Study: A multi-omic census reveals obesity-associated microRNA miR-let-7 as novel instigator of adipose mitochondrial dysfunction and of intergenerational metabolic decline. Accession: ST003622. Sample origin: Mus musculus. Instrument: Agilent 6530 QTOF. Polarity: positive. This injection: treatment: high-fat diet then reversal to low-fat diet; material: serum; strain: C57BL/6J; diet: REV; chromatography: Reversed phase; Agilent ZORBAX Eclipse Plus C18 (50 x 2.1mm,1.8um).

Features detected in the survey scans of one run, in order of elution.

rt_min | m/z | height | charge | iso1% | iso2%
0.95 | 178.059 | 1.0e3 | - | - | -
0.95 | 60.082 | 1.0e3 | - | - | -
0.95 | 265.113 | 1.0e3 | - | - | -
0.95 | 492.650 | 1.0e3 | - | - | -
0.95 | 848.582 | 9.6e2 | - | - | -
0.95 | 512.810 | 9.0e2 | - | - | -
0.95 | 800.412 | 8.7e2 | - | - | -
0.95 | 608.564 | 8.2e2 | - | - | -
0.95 | 155.044 | 8.1e2 | - | - | -
0.95 | 185.958 | 8.1e2 | - | - | -
0.95 | 730.669 | 8.0e2 | - | - | -
0.95 | 784.449 | 7.5e2 | - | - | -
0.95 | 392.902 | 7.4e2 | - | - | -
0.96 | 378.925 | 4.2e3 | - | - | -
0.96 | 254.824 | 3.6e3 | - | - | -
0.96 | 263.008 | 3.0e3 | - | - | -
0.96 | 372.738 | 2.9e3 | - | - | -
0.96 | 432.694 | 2.4e3 | - | - | -
0.96 | 214.058 | 1.9e3 | - | - | -
0.96 | 102.056 | 1.8e3 | - | - | -
0.96 | 370.741 | 1.7e3 | - | - | -
0.96 | 316.778 | 1.4e3 | - | - | -
0.96 | 428.700 | 1.3e3 | - | - | -
0.96 | 548.610 | 1.3e3 | - | - | -
0.96 | 434.692 | 1.2e3 | - | - | -
0.96 | 376.735 | 1.2e3 | - | - | -
0.96 | 285.904 | 1.1e3 | - | - | -
0.96 | 670.713 | 1.1e3 | - | - | -
0.96 | 84.046 | 1.1e3 | - | - | -
0.96 | 550.607 | 1.0e3 | - | - | -
0.96 | 74.061 | 9.9e2 | - | - | -
0.96 | 862.554 | 9.7e2 | - | - | -
0.96 | 782.443 | 9.5e2 | - | - | -
0.96 | 441.074 | 9.3e2 | - | - | -
0.96 | 345.859 | 8.9e2 | - | - | -
0.96 | 69.034 | 8.2e2 | - | - | -
0.96 | 784.635 | 7.9e2 | - | - | -
0.96 | 227.944 | 7.8e2 | - | - | -
0.96 | 906.551 | 7.7e2 | - | - | -
0.96 | 508.623 | 7.6e2 | - | - | -
0.96 | 920.525 | 7.5e2 | - | - | -
0.96 | 604.567 | 7.2e2 | - | - | -
0.96 | 127.039 | 3.2e3 | - | - | -
0.96 | 221.028 | 3.1e3 | - | - | -
0.96 | 496.840 | 3.0e3 | - | - | -
0.96 | 85.029 | 2.5e3 | - | - | -
0.96 | 258.819 | 2.0e3 | - | - | -
0.96 | 97.029 | 1.9e3 | - | - | -
0.96 | 163.061 | 1.7e3 | - | - | -
0.96 | 323.000 | 1.7e3 | - | - | -
0.96 | 312.780 | 1.4e3 | - | - | -
0.96 | 448.667 | 1.3e3 | - | - | -
0.96 | 159.076 | 1.3e3 | - | - | -
0.96 | 272.796 | 1.2e3 | - | - | -
0.96 | 164.929 | 1.1e3 | - | - | -
0.96 | 564.587 | 1.1e3 | - | - | -
0.96 | 508.818 | 9.0e2 | - | - | -
0.96 | 96.080 | 8.8e2 | - | - | -
0.96 | 902.548 | 8.3e2 | - | - | -
0.96 | 788.632 | 8.3e2 | - | - | -
0.96 | 672.705 | 7.9e2 | - | - | -
0.97 | 148.002 | 3.0e3 | - | - | -
0.97 | 137.069 | 2.8e3 | - | - | -
0.97 | 214.836 | 1.5e3 | - | - | -
0.97 | 488.655 | 1.4e3 | - | - | -
0.97 | 510.816 | 1.4e3 | - | - | -
0.97 | 380.924 | 1.4e3 | - | - | -
0.97 | 846.585 | 1.1e3 | - | - | -
0.97 | 612.754 | 1.0e3 | - | - | -
0.97 | 178.135 | 1.0e3 | - | - | -
0.97 | 546.612 | 1.0e3 | - | - | -
0.97 | 332.749 | 9.3e2 | - | - | -
0.97 | 906.536 | 8.2e2 | - | - | -
0.97 | 786.637 | 8.1e2 | - | - | -
0.97 | 608.761 | 7.9e2 | - | - | -
0.97 | 394.900 | 7.8e2 | - | - | -
0.97 | 842.589 | 7.5e2 | - | - | -
0.97 | 273.123 | 1.8e3 | - | - | -
0.97 | 125.020 | 1.1e3 | - | - | -
0.97 | 860.561 | 1.0e3 | - | - | -
0.97 | 554.797 | 1.0e3 | - | - | -
0.97 | 566.580 | 8.6e2 | - | - | -
0.97 | 270.798 | 8.1e2 | - | - | -
0.98 | 245.075 | 4.1e3 | 1 | 13 | -
0.98 | 200.068 | 2.0e3 | - | - | -
0.98 | 126.024 | 1.3e3 | - | - | -
0.98 | 235.164 | 1.3e3 | - | - | -
0.98 | 316.108 | 1.2e3 | - | - | -
0.98 | 330.756 | 9.6e2 | - | - | -
0.98 | 334.944 | 7.0e2 | - | - | -
0.99 | 151.144 | 2.6e3 | - | - | -
0.99 | 301.174 | 1.9e3 | - | - | -
0.99 | 515.024 | 1.7e3 | - | - | -
0.99 | 152.026 | 1.4e3 | - | - | -
0.99 | 231.145 | 1.2e3 | - | - | -
0.99 | 330.752 | 9.3e2 | - | - | -
0.99 | 76.077 | 7.2e2 | - | - | -
0.99 | 148.004 | 2.1e3 | - | - | -
0.99 | 572.979 | 7.9e2 | - | - | -
0.99 | 78.065 | 7.4e2 | - | - | -
